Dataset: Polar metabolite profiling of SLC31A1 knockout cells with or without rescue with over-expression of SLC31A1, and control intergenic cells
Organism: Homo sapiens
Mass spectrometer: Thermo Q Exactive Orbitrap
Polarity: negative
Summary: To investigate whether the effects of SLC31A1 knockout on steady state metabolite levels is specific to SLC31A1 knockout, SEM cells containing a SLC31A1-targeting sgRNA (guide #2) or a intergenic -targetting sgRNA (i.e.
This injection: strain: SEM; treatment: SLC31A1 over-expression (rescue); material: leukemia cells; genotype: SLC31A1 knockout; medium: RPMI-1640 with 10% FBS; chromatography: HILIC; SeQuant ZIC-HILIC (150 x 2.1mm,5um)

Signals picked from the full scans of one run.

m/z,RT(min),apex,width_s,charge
243.083,8.98,1.2e6,12,-
136.899,8.98,1.1e6,10,-
420.025,8.98,1.0e6,5,-
341.037,8.98,1.0e6,8,-
345.068,8.98,6.8e5,8,-
275.041,8.98,6.0e5,6,-
359.047,8.98,5.3e5,8,-
431.088,8.98,3.9e5,10,-
273.042,8.98,3.6e5,5,-
446.021,8.98,3.2e5,10,-
394.068,8.98,3.2e5,5,-
390.014,9.00,4.8e5,8,-
339.096,9.01,1.2e6,8,-
373.045,9.01,9.3e5,8,-
422.144,9.01,9.0e5,7,-
100.004,9.01,7.4e5,25,-
166.015,9.01,6.9e5,129,-
357.004,9.01,5.7e5,6,-
402.014,9.01,5.3e5,5,-
338.100,9.01,4.3e5,8,-
84.770,9.01,3.7e5,10,-
398.957,9.01,3.2e5,5,-
339.057,9.03,6.3e5,7,-
197.808,9.03,4.1e6,8,-
195.811,9.03,2.8e6,13,-
171.006,9.03,2.1e6,11,-
199.805,9.03,1.9e6,13,-
318.096,9.03,1.1e6,8,-
222.999,9.03,9.6e5,9,-
277.974,9.03,6.4e5,10,-
339.102,9.03,6.0e5,6,-
663.152,9.03,5.2e5,12,1
201.802,9.03,4.9e5,6,-
256.096,9.03,4.5e5,7,-
224.996,9.03,3.9e5,5,-
353.071,9.05,5.4e5,10,-
178.992,9.06,7.3e5,59,-
142.015,9.06,5.9e5,19,-
519.103,9.06,4.3e5,6,-
685.133,9.06,4.1e5,13,1
